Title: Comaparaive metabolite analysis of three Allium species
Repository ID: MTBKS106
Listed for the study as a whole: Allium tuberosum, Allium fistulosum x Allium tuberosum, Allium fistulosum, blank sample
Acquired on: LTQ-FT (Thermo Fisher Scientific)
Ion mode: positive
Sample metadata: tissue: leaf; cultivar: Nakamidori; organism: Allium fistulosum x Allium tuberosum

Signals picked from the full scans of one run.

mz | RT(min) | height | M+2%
578.311 | 26.26 | 2.0e4 | -
463.130 | 26.33 | 1.8e4 | -
142.097 | 26.36 | 5.0e4 | -
378.028 | 26.40 | 1.6e4 | -
430.171 | 26.46 | 9.1e4 | -
395.134 | 26.46 | 3.6e4 | -
1021.419 | 26.46 | 3.0e4 | -
1016.985 | 26.46 | 2.2e4 | -
540.612 | 26.49 | 5.6e4 | -
861.264 | 26.52 | 5.3e4 | -
376.042 | 26.54 | 3.9e4 | -
807.308 | 26.54 | 3.2e4 | -
541.282 | 26.54 | 2.1e4 | -
376.032 | 26.54 | 2.0e4 | -
554.176 | 26.54 | 1.7e4 | -
411.060 | 26.57 | 6.6e4 | -
475.217 | 26.57 | 4.1e4 | -
503.212 | 26.57 | 3.7e4 | -
812.419 | 26.57 | 3.0e4 | -
346.100 | 26.57 | 2.6e4 | -
300.021 | 26.60 | 6.0e4 | -
535.215 | 26.60 | 4.6e4 | -
609.240 | 26.62 | 1.5e4 | -
437.238 | 26.65 | 2.7e4 | -
810.844 | 26.65 | 1.5e4 | -
224.186 | 26.68 | 7.6e4 | -
818.412 | 26.68 | 2.2e4 | -
419.190 | 26.68 | 2.1e4 | -
207.159 | 26.74 | 3.7e4 | -
359.747 | 26.74 | 2.3e4 | -
142.097 | 26.77 | 4.5e4 | -
1103.702 | 26.77 | 1.9e4 | -
185.012 | 26.86 | 3.9e4 | -
226.039 | 26.90 | 5.8e4 | -
242.074 | 26.90 | 2.0e4 | -
378.028 | 26.90 | 1.7e4 | -
185.012 | 26.93 | 5.0e4 | -
325.964 | 26.93 | 4.5e4 | -
535.215 | 26.93 | 3.9e4 | -
539.618 | 26.93 | 2.4e4 | -
226.039 | 26.96 | 5.8e4 | -
346.100 | 26.96 | 3.4e4 | -
303.037 | 26.96 | 2.7e4 | -
909.314 | 26.96 | 2.3e4 | -
558.585 | 26.99 | 3.1e4 | -
376.032 | 26.99 | 2.0e4 | -
380.036 | 27.02 | 1.4e4 | -
611.167 | 27.08 | 1.4e4 | -
224.012 | 27.11 | 7.1e4 | -
486.085 | 27.14 | 4.8e4 | -
242.074 | 27.14 | 2.2e4 | -
359.750 | 27.14 | 2.2e4 | -
269.812 | 27.14 | 2.1e4 | -
1120.723 | 27.14 | 1.8e4 | -
499.058 | 27.14 | 1.7e4 | -
380.023 | 27.17 | 1.5e4 | -
411.060 | 27.20 | 6.1e4 | -
269.811 | 27.23 | 1.9e4 | -
377.041 | 27.27 | 5.8e4 | -
505.099 | 27.27 | 1.8e4 | -
215.849 | 27.33 | 1.5e4 | -
224.012 | 27.36 | 8.3e4 | -
376.042 | 27.36 | 4.6e4 | -
586.321 | 27.39 | 1.5e4 | -
346.099 | 27.43 | 4.0e4 | -
301.044 | 27.43 | 2.0e4 | -
198.185 | 27.43 | 1.7e4 | -
419.441 | 27.43 | 1.7e4 | -
535.215 | 27.46 | 4.5e4 | -
411.060 | 27.49 | 5.3e4 | -
347.085 | 27.49 | 2.6e4 | -
909.315 | 27.49 | 2.2e4 | -
359.745 | 27.52 | 2.2e4 | -
316.092 | 27.58 | 2.3e4 | -
269.810 | 27.58 | 2.1e4 | -
610.260 | 27.58 | 1.5e4 | -
810.343 | 27.61 | 2.0e4 | -
325.963 | 27.64 | 8.0e4 | -
630.312 | 27.68 | 3.5e4 | -
344.149 | 27.68 | 3.0e4 | -
224.186 | 27.71 | 2.6e4 | -
578.812 | 27.71 | 1.5e4 | -
610.294 | 27.77 | 3.4e4 | -
469.353 | 27.77 | 2.9e4 | -
224.185 | 27.77 | 1.9e4 | -
1123.675 | 27.77 | 1.5e4 | -
142.097 | 27.80 | 4.9e4 | -
539.621 | 27.83 | 2.1e4 | -
789.333 | 27.86 | 7.9e4 | -
243.071 | 27.86 | 2.9e4 | -
558.585 | 27.86 | 2.9e4 | -
540.938 | 27.86 | 1.5e4 | -
142.097 | 27.89 | 5.0e4 | -
378.029 | 27.89 | 1.6e4 | -
595.144 | 27.93 | 7.7e4 | -
314.138 | 27.93 | 5.9e4 | -
681.573 | 27.93 | 2.4e4 | -
215.851 | 27.96 | 1.6e4 | -
221.066 | 27.99 | 3.0e4 | -
628.194 | 27.99 | 2.1e4 | -
376.042 | 28.02 | 4.5e4 | -
236.185 | 28.02 | 4.2e4 | -
1103.701 | 28.02 | 2.3e4 | -
242.074 | 28.05 | 2.8e4 | -
376.032 | 28.05 | 2.5e4 | -
269.813 | 28.08 | 2.2e4 | -
818.913 | 28.08 | 1.7e4 | -
198.185 | 28.08 | 1.5e4 | -
1102.601 | 28.11 | 4.0e4 | -
1102.852 | 28.14 | 8.8e4 | -
1103.604 | 28.14 | 6.5e4 | -
377.041 | 28.17 | 5.8e4 | -
609.260 | 28.17 | 5.7e4 | -
518.057 | 28.17 | 4.6e4 | -
283.100 | 28.17 | 1.6e4 | -
282.101 | 28.20 | 7.6e4 | -
810.344 | 28.20 | 1.4e4 | -
810.399 | 28.24 | 7.6e4 | -
811.436 | 28.24 | 2.2e4 | -
266.232 | 28.27 | 3.2e4 | -
376.032 | 28.27 | 2.3e4 | -
242.074 | 28.30 | 2.7e4 | -
241.077 | 28.30 | 2.5e4 | -
380.036 | 28.30 | 2.0e4 | -
347.085 | 28.32 | 3.7e4 | -
382.029 | 28.32 | 2.3e4 | -
609.309 | 28.32 | 1.5e4 | -
952.422 | 28.35 | 1.0e5 | -
224.012 | 28.35 | 9.3e4 | -
444.074 | 28.35 | 4.6e4 | -
982.486 | 28.38 | 2.6e4 | -
1123.677 | 28.38 | 1.8e4 | -
391.284 | 28.38 | 1.5e4 | -
224.012 | 28.44 | 8.5e4 | -
264.090 | 28.47 | 2.7e4 | -
488.121 | 28.47 | 2.0e4 | -
379.038 | 28.50 | 7.5e4 | -
505.099 | 28.50 | 2.5e4 | -
142.097 | 28.53 | 4.0e4 | -
558.920 | 28.53 | 2.7e4 | -
487.217 | 28.59 | 3.6e4 | -
269.812 | 28.63 | 1.9e4 | -
1101.662 | 28.63 | 1.5e4 | -
224.012 | 28.66 | 9.1e4 | -
539.617 | 28.66 | 2.2e4 | -
540.612 | 28.69 | 5.9e4 | -
558.585 | 28.69 | 3.4e4 | -
359.744 | 28.69 | 2.0e4 | -
224.186 | 28.69 | 1.8e4 | -
376.042 | 28.76 | 4.3e4 | -
382.028 | 28.79 | 2.3e4 | -
224.012 | 28.83 | 9.4e4 | -
598.228 | 28.83 | 1.5e4 | -
810.896 | 28.86 | 4.7e4 | -
242.074 | 28.89 | 3.0e4 | -
419.190 | 28.89 | 1.6e4 | -
419.170 | 28.93 | 2.6e4 | -
611.167 | 28.93 | 1.6e4 | -
608.071 | 28.93 | 1.5e4 | -
1187.455 | 28.96 | 8.1e4 | -
661.358 | 28.96 | 6.2e4 | -
1133.537 | 28.96 | 4.2e4 | -
223.064 | 28.96 | 3.9e4 | -
380.036 | 28.96 | 1.7e4 | -
142.097 | 29.06 | 4.6e4 | -
309.997 | 29.06 | 1.8e4 | -
249.206 | 29.09 | 2.7e4 | -
317.090 | 29.09 | 2.4e4 | -
376.028 | 29.16 | 3.2e4 | -
628.194 | 29.16 | 1.6e4 | -
239.212 | 29.16 | 1.5e4 | -
540.946 | 29.19 | 5.4e4 | -
789.333 | 29.19 | 4.9e4 | -
1147.074 | 29.22 | 2.0e4 | -
269.812 | 29.22 | 1.7e4 | -
223.064 | 29.29 | 4.0e4 | -
685.275 | 29.32 | 5.4e4 | -
745.295 | 29.32 | 3.5e4 | -
610.262 | 29.32 | 1.5e4 | -
224.012 | 29.35 | 8.3e4 | -
559.253 | 29.35 | 1.6e4 | -
419.441 | 29.39 | 2.1e4 | -
661.358 | 29.45 | 3.6e4 | -
534.052 | 29.45 | 3.5e4 | -
376.046 | 29.45 | 1.8e4 | -
227.983 | 29.45 | 1.6e4 | -
1118.721 | 29.48 | 7.7e4 | 25
249.206 | 29.48 | 3.0e4 | -
697.183 | 29.51 | 8.9e4 | -
266.233 | 29.51 | 3.2e4 | -
403.044 | 29.51 | 2.4e4 | -
560.050 | 29.51 | 2.4e4 | -
382.029 | 29.51 | 2.0e4 | -
1123.677 | 29.51 | 1.6e4 | -
471.182 | 29.54 | 1.0e5 | -
420.223 | 29.54 | 9.8e4 | -
282.101 | 29.54 | 9.3e4 | -
631.251 | 29.54 | 8.7e4 | -
1011.509 | 29.54 | 7.0e4 | -
362.017 | 29.54 | 5.9e4 | -
